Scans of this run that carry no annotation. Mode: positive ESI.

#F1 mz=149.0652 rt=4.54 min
strong (>30%): 105.0394 95.0523
medium (5-30%): 77.0425 106.0406 149.0682 99.0090
weak (<5%): 91.0586

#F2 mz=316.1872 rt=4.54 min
strong (>30%): 149.0652 105.0373
medium (5-30%): 147.1222 150.0690 133.1060 193.1290 106.0525 85.0318 165.1335 252.1692 105.0741 196.1045 227.1245 175.1185 88.0432 137.0650 151.1176
weak (<5%): 151.0804 95.0884 255.1225 81.0731 280.1656 109.0684 107.0548 182.0881 107.0899 168.1078 234.1596

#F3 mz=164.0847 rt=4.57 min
strong (>30%): 105.0390 95.0530
medium (5-30%): 77.0418 106.0420
weak (<5%): 96.0549

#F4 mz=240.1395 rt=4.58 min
strong (>30%): 105.0376
medium (5-30%): 163.0817 106.0411 95.0526

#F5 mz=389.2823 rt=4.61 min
strong (>30%): 215.0298 197.0189 371.2716 159.1226 353.2637 193.1287 157.1049 355.2733 121.1058 179.0093 181.0594 305.1968 107.0897 295.0971 387.2861 119.0897 151.1169 125.1024 387.1941 313.1060
medium (5-30%): 95.0894 145.1064 247.0971 209.1347 253.0223 160.9968 239.1908 387.2443

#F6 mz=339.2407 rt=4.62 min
strong (>30%): 293.2330 275.2218 84.0845
medium (5-30%): 248.2099 294.2365 150.0971 164.0990 165.1082 276.2266 138.1330 258.1938 250.1900 163.0892 246.1939 105.0378 337.1190 138.0966 247.2254
weak (<5%): 339.2404 181.0558 215.0309 150.9886 136.0804 177.1077 197.0219 212.9923 253.0277 249.2129

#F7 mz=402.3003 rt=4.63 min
strong (>30%): 402.2996 155.1485 125.1008 245.1476
medium (5-30%): 163.1548 137.1378 217.1503 181.1651 227.1365 97.1041 95.0892 189.1174 81.0736 199.1773 144.1075 107.0912 121.1067 171.1067 213.1201 83.0903 325.2112 111.0850 156.1529 241.1885 93.0723 197.0190 215.0299 387.2517

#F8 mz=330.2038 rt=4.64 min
strong (>30%): 149.0654
medium (5-30%): 105.0376 147.1236 172.1758 133.1059 248.1756 95.0889 165.1335 120.0717 151.1185 107.0894 105.0745
weak (<5%): 81.0734 193.1315 212.1255 74.0640 150.0713 209.1258 175.1190 276.1670 109.0685 294.1769

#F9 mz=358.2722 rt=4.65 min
strong (>30%): 358.2715 137.1378 95.0888 155.1487
medium (5-30%): 81.0740 105.0373 163.0805 144.1068 85.0310 138.1392 145.0541 299.1983 156.1516 96.0929
weak (<5%): 241.1064 283.1208 67.0568 248.1732 109.1046 255.1222 69.0735 145.1082 107.0885 159.1265 97.1070

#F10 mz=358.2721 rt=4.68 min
strong (>30%): 358.2730 163.0818 85.0316 105.0377 137.1373 95.0893 155.1493 81.0732
medium (5-30%): 111.0475 144.1076 356.2561 161.1393 135.1214 241.1136 79.0578 215.1304 105.0744 283.1170 133.1043 245.0545 99.0470 287.1309 299.2026 153.1323 255.1305 109.1054 130.0935 147.1199

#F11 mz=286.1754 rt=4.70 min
strong (>30%): 147.1220 222.1564 133.1063 95.0890 81.0730 105.0744
medium (5-30%): 119.0903 193.1305 165.1330 175.1180 109.0687 109.1050 76.0430 137.0642 204.1430 95.0533 93.0748 107.0885 91.0585 123.1203 148.1258 131.0905 145.1062 180.1095 79.0586 151.0801 123.0855 194.1591

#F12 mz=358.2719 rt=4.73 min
strong (>30%): 95.0894 358.2715 137.1375 155.1487 81.0732
medium (5-30%): 144.1067 163.0815 105.0372 85.0311 299.1974 138.1399 67.0580 96.0932 145.0544
weak (<5%): 93.0734 79.0574 156.1509 109.1060 83.0900

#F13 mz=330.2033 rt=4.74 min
strong (>30%): 149.0654
medium (5-30%): 105.0372 147.1220 133.1059 248.1730 193.1299 120.0704 102.0583 150.0668 165.1329 74.0629 95.0894
weak (<5%): 81.0723 294.1815 93.0734 105.0735 107.0885 151.1173 175.1187 137.0639

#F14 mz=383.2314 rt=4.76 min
strong (>30%): 116.0746 173.0987
medium (5-30%): 222.1565 109.1049 85.0329 193.1298 147.1220 180.1070 70.0690 133.1054 191.1136 166.0924 117.0777 250.1543 95.0886 114.0594 204.1457
weak (<5%): 165.1320 223.1604 81.0725 229.1193 109.0699 237.1102 127.0894 268.1615 107.0894 168.1081 270.1458

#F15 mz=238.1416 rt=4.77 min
strong (>30%): 105.0372
medium (5-30%): 163.0808 149.0161 131.0070 167.0287 106.0375 166.1285 219.0990 164.0837 222.1595 112.9957 95.0535 77.0406 86.0655
weak (<5%): 223.0590 98.9799

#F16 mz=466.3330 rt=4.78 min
strong (>30%): 412.3000 337.2646 319.2522
medium (5-30%): 413.3038 227.1508 158.0872 209.1399 338.2682 199.1551 213.1708 227.1882 225.1709 211.1554 147.1227 159.1226 295.2529 157.1072 371.2711 229.1670 430.3081 107.0900 201.1709 185.1378 320.2594 241.2059 189.1333 255.1824 175.1525

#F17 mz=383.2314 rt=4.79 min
strong (>30%): 116.0750 222.1567 173.0977
medium (5-30%): 109.1051 180.1084 70.0676 250.1530 193.1293 147.1206 166.0921 133.1065 85.0325 165.1328 168.1088 93.0747 154.0932 95.0889 119.0917
weak (<5%): 127.0913 223.1596 91.0583 109.0684 135.0860 145.1057 144.1073 381.2334 105.0377 121.1047

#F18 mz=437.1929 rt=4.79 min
strong (>30%): 435.1789
medium (5-30%): 235.1408 377.1703 175.1177 437.1902 435.2813 317.1476 133.1053 236.1441 378.1721
weak (<5%): 157.1083 131.0906 176.1231 193.1316

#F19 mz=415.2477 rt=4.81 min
strong (>30%): 125.1004 97.1047 189.1200 227.1361 171.1072 415.2454
medium (5-30%): 107.0894 149.0656 83.0897 153.0985 93.0748 135.0841 133.1057 147.1218 84.0934 175.1194 185.1404 193.1281 79.0552 105.0760 165.1315 195.1232 181.0585 151.1187 95.0886 397.2379 169.1070 183.1073

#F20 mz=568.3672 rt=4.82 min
strong (>30%): 356.3077 339.2821
medium (5-30%): 357.3098 201.1705 321.2691 565.3874 374.3196 340.2823 215.1870 175.1544 149.1382 337.1182 189.1713 100.0794
weak (<5%): 259.1065 194.1622 161.1384 358.3152 135.1217 246.1958 206.1638

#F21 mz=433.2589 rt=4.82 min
strong (>30%): 227.1362 245.1477 189.1188 125.1007 171.1076
medium (5-30%): 97.1047 107.0893 246.1496 415.2444 228.1395 397.2364 153.0966 143.1106 135.0864 190.1229 175.1175
weak (<5%): 235.1430 431.3157 79.0577 126.1025 83.0894 431.2665 131.0892 133.1069 109.1043 147.0865

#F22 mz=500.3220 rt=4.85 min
strong (>30%): 464.2999 126.0268 339.2795 201.1707 465.3013
medium (5-30%): 208.0709 215.1873 261.1194 181.1294 321.2690 161.1390 175.1550 340.2838 135.1218 147.1232 177.1341 302.1511 262.1209 121.1058 175.1177 149.1380 159.1236 466.3033 243.2193 133.1057 189.1343 163.1178 497.2215

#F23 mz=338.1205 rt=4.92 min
strong (>30%): 338.1219 149.0182 149.0646 105.0384
medium (5-30%): 215.0268 285.1113 85.0316 121.0694 131.0061 153.0970 197.0909 167.0281 336.2295 149.1400 147.0863 147.1221 169.0233

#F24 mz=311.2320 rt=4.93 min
strong (>30%): 149.0651 105.0376
medium (5-30%): 147.1223 105.0741 145.1075 95.0539 293.2241 93.0740 109.1061 133.1050 97.1044 121.1056 95.0883 163.1162 125.1013 111.0489 149.1026 119.0907 131.0895 135.1223 81.0735 85.0317 107.0905 275.2038 99.0491 195.1405 187.1186
weak (<5%): 83.0897

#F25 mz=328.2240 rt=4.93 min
strong (>30%): 149.0650 293.2206 105.0377 85.0324 211.1406
medium (5-30%): 193.1292 133.1068 145.1064 131.0907 97.1062 83.0881 119.0899 93.0733 95.0523 147.1235 149.1001 125.1012 81.0738 100.0794 111.0475 153.0959 107.0898 123.0857 165.1319 215.0275 109.1051 195.1441 175.1194

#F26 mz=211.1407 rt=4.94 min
strong (>30%): 105.0377 149.0651
medium (5-30%): 91.0574 81.0375 77.0426 95.0513 107.0504 119.0903 93.0756 131.0887 105.0715 106.0416 167.0295 95.0882

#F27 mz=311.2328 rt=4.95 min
strong (>30%): 149.0655 105.0373
medium (5-30%): 293.2204 235.0932 95.0899 107.0889 93.0732 97.0692 165.0963 121.1051 149.1019 275.2128 139.1172 81.0728 119.0894 137.1010 109.0691 109.1058 111.0839 83.0887 193.1299 111.0483 163.1174 165.1342 123.1213 97.1060 85.0319 181.1275

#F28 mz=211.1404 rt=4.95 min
strong (>30%): 105.0373 149.0641
medium (5-30%): 95.0521 81.0375 77.0419 106.0412 105.0730 83.0549 91.0593 95.0907 79.0576

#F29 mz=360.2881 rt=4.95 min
strong (>30%): 85.0321 360.2888 163.0817 105.0376
medium (5-30%): 145.0552 144.1064 283.2006 163.1527 86.0353 106.0413 204.1319 133.1073 164.0792 121.1042 181.1667
weak (<5%): 162.1192 125.1024 358.2773 81.0747 97.1090 103.0410 163.0291 209.1213 181.1308

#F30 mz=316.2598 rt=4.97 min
strong (>30%): 85.0319
medium (5-30%): 316.2599 144.1072 257.1843 149.0649 155.1489
weak (<5%): 105.0372 86.0352

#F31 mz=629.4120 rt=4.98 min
strong (>30%): 381.3299 399.3391 382.3321
medium (5-30%): 363.3179 141.0232 557.3697 417.3493 575.3764 400.3451 255.2203
weak (<5%): 383.3364 397.3228 253.2054 159.1229 379.3131 145.1068 576.3829 213.1726 418.3554

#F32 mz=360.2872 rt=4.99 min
strong (>30%): 85.0315 360.2879 163.0814 105.0380
medium (5-30%): 145.0545 144.1079 164.0851 163.1535 283.1946 181.1658
weak (<5%): 135.0490 107.0883 135.1214 137.1378 83.0900 103.0419 121.1048 95.0888 204.1313 79.0577 157.0541

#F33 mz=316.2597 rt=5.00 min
strong (>30%): 85.0319
medium (5-30%): 316.2601 149.0648 144.1069 257.1850 105.0376 155.1485
weak (<5%): 86.0356

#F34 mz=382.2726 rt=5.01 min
strong (>30%): 232.1266 382.2721
medium (5-30%): 85.0318 233.1280 161.1383 144.1077 222.1568 119.0898 221.1629 107.0916 105.0735 135.1223 95.0886 173.0503
weak (<5%): 81.0744 131.0897 145.1073 91.0586 159.1223 109.1046 123.0848 179.1496 93.0755 121.1057 166.0910 70.0688 255.2195 185.1454

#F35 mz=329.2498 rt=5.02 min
strong (>30%): 149.0654
medium (5-30%): 105.0381 293.2233 157.1276 139.1168 112.0795 211.1416 109.1046 155.1116 175.1164 147.1224 95.0894 70.0687
weak (<5%): 151.1169 81.0719 93.0726 83.0535 193.1287 165.1344 95.0530 85.0324 116.0747 111.0857 133.1055 119.0888 127.1162 121.1039

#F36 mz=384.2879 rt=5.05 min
strong (>30%): 384.2891 85.0319 144.1070
medium (5-30%): 163.1547 95.0899 121.1050 107.0888 93.0751 81.0731 145.0547 91.0582 109.1063 232.1259 123.1195 145.1086 177.1702 135.1241 161.1369
weak (<5%): 187.1548 205.1680 213.1724 105.0497 147.1244 86.0346 95.0538 149.0657 197.1385 204.1294

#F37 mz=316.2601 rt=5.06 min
strong (>30%): 149.0650 105.0377
medium (5-30%): 85.0320 150.0684 316.2584
weak (<5%): 106.0407 257.1850

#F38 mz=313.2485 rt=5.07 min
strong (>30%): 149.0651 105.0375
medium (5-30%): 141.1328 85.0320 150.0681
weak (<5%): 95.0887 109.1043 95.0525

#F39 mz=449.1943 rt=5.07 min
strong (>30%): 449.1949
medium (5-30%): 333.1050 447.2571 429.3179 430.3177 245.1479
weak (<5%): 334.1125 350.2069 429.2524 241.1505 147.1209 203.1367 355.2744 125.1002 121.1075 159.1238 145.1064 227.1366 213.1729 133.0717 259.1654 105.0739 237.1274 107.0895 157.1048 227.1898 121.0719 97.1043

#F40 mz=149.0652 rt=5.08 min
strong (>30%): 105.0382 77.0422
medium (5-30%): 95.0532 149.0657 106.0411 78.0442 96.0559

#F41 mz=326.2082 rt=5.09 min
strong (>30%): 116.0753 147.1211 308.1977
medium (5-30%): 193.1299 70.0690 133.1072 165.1328 114.0590 109.0692 81.0735 105.0735 119.0891 117.0771 67.0577 175.1177 107.0893 309.2013 131.0920 85.0328 151.0819 95.0886 151.1190 157.1050 109.1053 123.0828 95.0523 93.0740 198.0840

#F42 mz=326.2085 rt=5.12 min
strong (>30%): 116.0751 308.1972 147.1213 193.1297
medium (5-30%): 114.0596 133.1067 70.0680 165.1334 175.1189 81.0735 137.0633 109.0688 95.0895 91.0575 107.0904 105.0733 151.1187 280.1994 131.0922 309.2000 198.0850 121.1059 143.0915 117.0768 119.0897 97.0704 151.0816
weak (<5%): 123.0852

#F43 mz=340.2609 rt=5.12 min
strong (>30%): 85.0319 105.0379 163.0804 340.2598
medium (5-30%): 144.1081 169.1079 129.0762 338.1208 95.0889 149.0659 109.1050 143.0894 105.0739 131.0894 119.0888 161.1383 181.1076 298.2484 213.1360 167.0922 117.0739 145.1072 97.0675 91.0577 159.1234 185.1402 195.1242 281.1835

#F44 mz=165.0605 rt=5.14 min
strong (>30%): 121.0336
medium (5-30%): 105.0424 95.0537 122.0353 165.0600 106.0425 84.9646
weak (<5%): 111.0490

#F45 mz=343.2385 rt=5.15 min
strong (>30%): 105.0374 163.0813
medium (5-30%): 149.0646 121.0324 85.0328 164.0853 129.0749 145.1068 319.1541 215.0296 147.0844 237.1066 106.0415 133.1085 93.0749 143.0898 197.0192 95.0883 105.0734 155.0876 117.0729 157.0913 131.0889 109.1042 121.0695 169.1049 195.1240 285.0793

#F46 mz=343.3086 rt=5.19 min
strong (>30%): 240.2411
medium (5-30%): 105.0376 163.0812 241.2443 183.1827

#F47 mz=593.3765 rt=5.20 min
strong (>30%): 183.1560 365.2195 268.1651 70.0684 319.2140
medium (5-30%): 347.2099 211.1517 337.1184 432.2973 116.0752 450.3127 222.1570 591.3401 366.2220 155.0871 184.1595 240.1808 250.1527 355.2739 227.1349 326.2180 433.3065 213.1309 478.3087 269.1669 123.0844 127.0911 338.1243

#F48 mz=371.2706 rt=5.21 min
strong (>30%): 355.2760
medium (5-30%): 254.2127 213.1720 356.2803 145.1064 199.1552 245.1624 239.1882 227.1880 159.1233 133.1056 273.1949 185.1388 119.0895 147.1222 173.1391 171.1235 107.0895 227.1508 157.1073 247.1791 255.2197 105.0746 161.1386
weak (<5%): 259.1792 131.0903 337.2643 209.1387

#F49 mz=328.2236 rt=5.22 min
strong (>30%): 264.2048 149.0657 147.1226 116.0748 193.1292 133.1055 165.0600 105.0389 72.0842 165.1330
medium (5-30%): 121.0326 95.0896 81.0731 308.1951 269.1408 121.1055 118.0902 119.0909 194.1293 105.0733 123.0840 70.0684 109.0697 85.0310 137.0637 98.0634 107.0892 117.0766

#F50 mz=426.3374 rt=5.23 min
strong (>30%): 355.2766
medium (5-30%): 356.2797 116.0750 373.2883 147.1226 245.1642 159.1225 213.1712 145.1062 199.1561 133.1049 337.2643
weak (<5%): 105.0742 193.1284 241.2065 261.1929 247.1807 227.1476 411.2393 161.1362 254.2090 125.1024 273.1991 72.0828 197.0181 119.0884 357.2784

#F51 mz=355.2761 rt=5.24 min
strong (>30%): 355.2768 119.0909 145.1063 159.1220 213.1714 133.1062
medium (5-30%): 147.1224 199.1556 185.1391 107.0885 211.1561 105.0740 353.1138 247.1788 161.1382 131.0903 173.1402 171.1221 157.1066 227.1883 239.1875 261.1931 245.1626 254.2119 183.1227 95.0905 93.0738 135.1215

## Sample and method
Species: Homo sapiens
Mass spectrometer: maXis
Preparation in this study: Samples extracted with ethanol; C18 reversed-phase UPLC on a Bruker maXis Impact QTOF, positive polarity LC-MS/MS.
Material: feces
Method: C18 RP-UPLC maXis Impact positive mode
Clinical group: healthy late preterm infant
Tags: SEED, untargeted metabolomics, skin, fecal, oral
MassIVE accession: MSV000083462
